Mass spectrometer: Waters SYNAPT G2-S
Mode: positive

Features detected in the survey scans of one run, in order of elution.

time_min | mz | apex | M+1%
0.99 | 689.189 | 4.3e2 | -
0.99 | 296.294 | 3.0e2 | -
0.99 | 268.300 | 2.8e2 | -
0.99 | 280.187 | 2.7e2 | -
0.99 | 129.103 | 2.4e2 | -
1.05 | 211.180 | 3.1e2 | -
1.05 | 213.847 | 2.4e2 | -
1.97 | 329.207 | 1.4e3 | -
2.03 | 536.261 | 1.2e3 | -
2.03 | 573.439 | 1.2e3 | -
2.03 | 288.289 | 8.0e2 | -
2.09 | 485.385 | 8.7e2 | -
2.09 | 749.539 | 8.1e2 | -
2.09 | 179.064 | 6.5e2 | -
2.17 | 122.024 | 9.6e2 | -
2.17 | 214.253 | 7.7e2 | -
2.17 | 108.045 | 7.6e2 | -
2.23 | 784.474 | 1.3e3 | -
2.23 | 800.569 | 1.3e3 | -
2.23 | 357.012 | 1.1e3 | -
2.23 | 538.161 | 9.2e2 | -
2.23 | 176.875 | 8.1e2 | -
2.23 | 525.287 | 6.3e2 | -
2.31 | 788.533 | 1.1e3 | -
2.31 | 179.035 | 8.6e2 | -
2.31 | 368.424 | 6.4e2 | -
2.37 | 785.491 | 1.2e3 | -
2.37 | 674.336 | 1.2e3 | -
2.37 | 793.556 | 1.1e3 | -
2.37 | 829.520 | 1.1e3 | -
2.37 | 740.510 | 1.1e3 | -
2.37 | 819.511 | 1.0e3 | -
2.37 | 744.557 | 9.6e2 | -
2.37 | 562.349 | 9.1e2 | -
2.37 | 788.513 | 9.1e2 | -
2.37 | 144.983 | 8.4e2 | -
2.37 | 646.402 | 7.6e2 | -
2.37 | 105.954 | 7.3e2 | -
2.45 | 746.562 | 1.1e3 | -
2.45 | 357.067 | 1.0e3 | -
2.45 | 727.227 | 9.5e2 | -
2.45 | 553.237 | 9.3e2 | -
2.45 | 267.967 | 9.2e2 | -
2.45 | 489.316 | 9.0e2 | -
2.45 | 802.474 | 8.1e2 | -
2.45 | 120.983 | 5.6e2 | -
2.51 | 726.226 | 1.2e3 | -
2.51 | 371.063 | 8.8e2 | -
2.51 | 650.436 | 8.5e2 | -
2.51 | 207.032 | 8.5e2 | -
2.51 | 741.463 | 8.4e2 | -
2.51 | 788.615 | 7.5e2 | -
2.51 | 785.448 | 6.7e2 | -
2.51 | 555.350 | 5.8e2 | -
2.57 | 426.357 | 1.1e3 | -
2.57 | 620.391 | 9.6e2 | -
2.57 | 806.416 | 9.6e2 | -
2.57 | 837.234 | 9.1e2 | -
2.57 | 326.966 | 7.7e2 | -
2.57 | 675.339 | 7.7e2 | -
2.57 | 195.157 | 7.6e2 | -
2.57 | 768.551 | 6.8e2 | -
2.65 | 486.502 | 1.3e3 | -
2.65 | 632.394 | 7.7e2 | -
2.65 | 678.425 | 7.3e2 | -
2.65 | 517.331 | 5.6e2 | -
2.71 | 650.400 | 1.2e3 | -
2.71 | 353.247 | 1.1e3 | -
2.71 | 621.393 | 9.7e2 | -
2.71 | 703.570 | 8.6e2 | -
2.71 | 848.562 | 8.4e2 | -
2.71 | 209.201 | 8.0e2 | -
2.71 | 154.098 | 7.1e2 | -
2.71 | 178.144 | 6.8e2 | -
2.79 | 613.186 | 1.3e3 | -
2.79 | 665.420 | 8.5e2 | -
2.79 | 149.071 | 7.4e2 | -
2.79 | 375.213 | 7.1e2 | -
2.79 | 609.396 | 6.9e2 | -
2.85 | 273.167 | 1.4e3 | -
2.85 | 586.295 | 1.3e3 | -
2.85 | 483.295 | 9.5e2 | -
2.85 | 455.214 | 9.3e2 | -
2.85 | 618.316 | 8.6e2 | -
2.85 | 461.252 | 5.7e2 | -
2.85 | 368.425 | 4.6e2 | -
2.93 | 131.086 | 6.7e2 | -
2.93 | 237.232 | 6.3e2 | -
2.99 | 170.135 | 6.8e2 | -
2.99 | 124.087 | 6.4e2 | -
2.99 | 693.163 | 5.8e2 | -
3.05 | 566.318 | 1.4e3 | 55
3.05 | 550.327 | 1.1e3 | -
3.05 | 195.185 | 7.3e2 | -
3.05 | 243.173 | 6.3e2 | -
3.05 | 368.189 | 5.4e2 | -
3.13 | 550.384 | 8.4e2 | -
3.13 | 614.179 | 7.0e2 | -
3.13 | 327.076 | 5.5e2 | -
3.19 | 548.366 | 1.3e3 | -
3.19 | 502.326 | 1.3e3 | -
3.19 | 631.114 | 5.3e2 | -
3.19 | 724.097 | 5.0e2 | -
3.19 | 622.366 | 4.5e2 | -
3.19 | 666.385 | 4.1e2 | -
3.28 | 564.246 | 1.3e3 | -
3.28 | 501.287 | 1.3e3 | -
3.28 | 442.351 | 1.3e3 | -
3.28 | 590.317 | 1.3e3 | 52
3.28 | 578.225 | 1.3e3 | -
3.28 | 195.115 | 1.2e3 | -
3.28 | 191.023 | 1.2e3 | -
3.28 | 504.343 | 1.2e3 | -
3.28 | 171.117 | 1.1e3 | -
3.28 | 538.386 | 1.0e3 | -
3.28 | 561.262 | 6.9e2 | -
3.28 | 289.141 | 6.9e2 | -
3.28 | 125.071 | 6.8e2 | -
3.28 | 519.304 | 6.5e2 | -
3.28 | 139.123 | 6.0e2 | -
3.28 | 584.297 | 5.5e2 | -
3.28 | 175.148 | 5.1e2 | -
3.34 | 483.285 | 1.4e3 | -
3.34 | 310.200 | 1.3e3 | -
3.34 | 125.000 | 1.2e3 | -
3.34 | 119.036 | 1.1e3 | -
3.34 | 566.322 | 1.0e3 | -
3.34 | 552.401 | 9.3e2 | -
3.34 | 504.304 | 8.6e2 | -
3.34 | 475.219 | 7.5e2 | -
3.34 | 175.046 | 7.5e2 | -
3.34 | 359.257 | 7.2e2 | -
3.34 | 574.221 | 7.1e2 | -
3.34 | 219.187 | 6.8e2 | -
3.34 | 125.108 | 6.5e2 | -
3.34 | 111.092 | 5.9e2 | -
3.34 | 174.091 | 5.0e2 | -
3.34 | 177.128 | 4.6e2 | -
3.42 | 237.163 | 1.3e3 | -
3.42 | 440.337 | 1.3e3 | -
3.42 | 632.403 | 1.1e3 | -
3.42 | 145.101 | 1.0e3 | -
3.42 | 574.355 | 9.6e2 | -
3.42 | 459.247 | 9.6e2 | -
3.42 | 239.179 | 9.4e2 | -
3.42 | 115.055 | 9.1e2 | -
3.42 | 249.164 | 8.7e2 | -
3.42 | 281.190 | 7.7e2 | -
3.42 | 524.274 | 7.5e2 | -
3.42 | 445.291 | 6.9e2 | -
3.42 | 537.158 | 6.8e2 | -
3.42 | 399.250 | 5.7e2 | -
3.42 | 508.341 | 5.7e2 | -
3.48 | 478.292 | 1.3e3 | 41
3.48 | 337.273 | 1.3e3 | -
3.48 | 153.070 | 1.1e3 | -
3.48 | 540.250 | 1.1e3 | -
3.48 | 515.536 | 8.4e2 | -
3.48 | 536.265 | 8.1e2 | -
3.48 | 445.228 | 8.0e2 | -
3.48 | 551.631 | 7.8e2 | -
3.48 | 347.182 | 7.2e2 | -
3.48 | 666.140 | 7.2e2 | -
3.48 | 326.965 | 6.8e2 | -
3.54 | 508.373 | 9.4e2 | -
3.54 | 532.276 | 8.7e2 | -
3.54 | 239.105 | 8.5e2 | -
3.54 | 351.098 | 7.9e2 | -
3.54 | 161.133 | 6.5e2 | -
3.54 | 348.326 | 6.4e2 | -
3.54 | 195.121 | 6.2e2 | -
3.54 | 149.060 | 6.0e2 | -
3.62 | 334.338 | 1.3e3 | -
3.62 | 241.158 | 9.8e2 | -
3.62 | 450.267 | 8.6e2 | -
3.62 | 339.287 | 8.1e2 | -
3.62 | 235.148 | 7.5e2 | -
3.62 | 693.165 | 6.6e2 | -
3.62 | 317.226 | 6.4e2 | -
3.62 | 138.092 | 6.2e2 | -
3.62 | 530.304 | 5.5e2 | -
3.62 | 280.096 | 5.0e2 | -
3.68 | 464.311 | 1.1e3 | -
3.68 | 468.307 | 1.1e3 | -
3.68 | 357.012 | 1.0e3 | -
3.68 | 784.573 | 8.8e2 | -
3.68 | 243.173 | 7.7e2 | -
3.68 | 518.230 | 7.6e2 | -
3.68 | 521.270 | 7.4e2 | -
3.68 | 484.279 | 7.1e2 | -
3.68 | 265.194 | 6.0e2 | -
3.68 | 480.339 | 5.2e2 | -
3.68 | 836.543 | 4.7e2 | -
3.76 | 133.064 | 1.1e3 | -
3.76 | 518.258 | 6.7e2 | -
3.76 | 808.506 | 5.8e2 | -
3.76 | 494.254 | 5.0e2 | -
3.82 | 492.247 | 1.3e3 | -
3.82 | 601.513 | 1.0e3 | 54
3.82 | 221.137 | 5.1e2 | -
